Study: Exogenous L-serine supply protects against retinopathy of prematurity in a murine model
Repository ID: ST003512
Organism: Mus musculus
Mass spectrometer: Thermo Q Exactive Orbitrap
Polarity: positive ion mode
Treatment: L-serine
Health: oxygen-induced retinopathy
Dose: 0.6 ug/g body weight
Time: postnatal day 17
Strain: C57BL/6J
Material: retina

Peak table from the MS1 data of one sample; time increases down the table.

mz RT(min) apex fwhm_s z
91.055 9.93 3.4e6 14 1
147.044 9.93 3.2e6 14 1
95.049 9.93 1.8e6 14 1
145.099 9.93 1.8e6 12 -
118.065 9.93 1.2e6 7 1
121.065 9.93 4.8e5 12 1
259.091 9.93 4.0e5 8 1
127.076 9.93 3.9e5 12 -
174.084 9.96 1.2e6 12 -
130.067 9.96 7.6e5 12 -
191.104 9.96 2.9e5 12 -
98.078 9.96 2.8e5 11 -
182.035 9.96 2.6e5 8 1
245.160 10.02 1.2e6 12 1
144.982 10.06 4.7e6 106 1
198.042 10.09 1.7e6 8 1
173.091 10.09 7.2e5 9 1
152.037 10.09 6.4e5 7 1
235.912 10.09 3.3e5 82 1
177.039 10.09 3.2e5 8 -
220.024 10.09 3.1e5 8 -
130.086 10.11 3.0e7 13 1
84.081 10.11 7.7e6 13 1
148.060 10.11 4.9e5 34 1
314.083 10.13 2.9e5 9 1
274.091 10.13 2.9e5 9 1
130.059 10.17 2.9e5 13 1
268.103 10.21 5.9e5 28 1
104.071 10.24 1.8e7 12 1
348.069 10.24 1.5e7 8 1
426.046 10.24 8.2e5 8 1
105.074 10.24 7.9e5 11 1
370.051 10.24 3.2e5 26 1
249.053 10.30 7.4e5 8 1
130.050 10.33 1.4e6 7 1
190.070 10.33 1.1e6 7 1
212.052 10.33 6.8e5 7 1
84.045 10.33 4.2e5 8 1
311.123 10.33 3.6e5 10 1
180.068 10.33 3.6e5 11 1
192.032 10.38 1.8e6 19 1
146.027 10.38 8.7e5 12 1
189.086 10.40 3.5e5 12 1
136.061 10.44 1.4e6 23 1
385.127 10.46 2.2e6 11 1
165.021 10.46 5.0e5 64 -
158.092 10.49 1.1e6 11 1
212.052 10.53 2.7e5 7 -
176.055 10.55 1.2e7 7 1
198.036 10.55 7.2e6 7 1
134.044 10.55 6.7e6 7 1
158.044 10.55 5.1e6 7 1
88.040 10.55 2.6e6 7 1
189.123 10.55 2.3e6 10 1
130.050 10.55 1.3e6 8 1
116.034 10.55 5.6e5 7 1
214.010 10.55 3.2e5 8 1
161.092 10.58 4.1e5 11 1
74.024 10.58 3.0e5 7 -
384.114 10.60 6.5e5 11 1
116.048 10.69 9.8e5 5 -
116.092 10.69 4.1e5 7 -
204.086 10.73 4.2e5 13 1
117.068 10.76 5.0e5 13 1
560.077 10.76 2.9e5 11 1
116.070 10.78 1.5e8 13 1
122.084 10.78 2.3e7 12 -
70.066 10.78 2.2e7 13 1
75.076 10.78 3.1e6 12 -
71.069 10.78 1.0e6 13 -
608.088 10.78 6.5e5 12 -
121.081 10.80 7.6e5 13 -
116.093 10.84 1.2e6 5 1
116.047 10.89 6.1e5 16 -
262.127 10.89 3.5e5 13 1
146.081 10.91 1.5e6 11 1
170.092 10.96 1.4e6 39 -
124.087 10.96 5.7e5 48 -
308.090 10.98 2.4e6 14 1
166.053 10.98 1.7e6 11 1
332.560 11.00 2.7e6 12 2
160.096 11.00 6.6e5 14 1
132.065 11.00 4.3e5 11 1
664.114 11.03 2.8e6 12 1
123.055 11.03 1.6e6 13 1
104.071 11.03 1.3e6 14 1
136.061 11.03 2.8e5 20 -
175.107 11.09 5.7e6 12 1
130.086 11.09 6.8e5 12 1
325.042 11.09 5.9e5 13 1
143.081 11.12 1.5e7 12 1
165.021 11.14 4.2e5 29 -
176.127 11.14 3.0e5 12 1
219.097 11.23 1.8e6 9 1
125.995 11.27 1.0e6 4 -
148.003 11.27 3.5e5 27 -
129.065 11.29 1.8e6 10 1
126.047 11.29 1.5e6 6 -
251.036 11.32 1.5e7 20 1
501.064 11.32 4.5e6 19 1
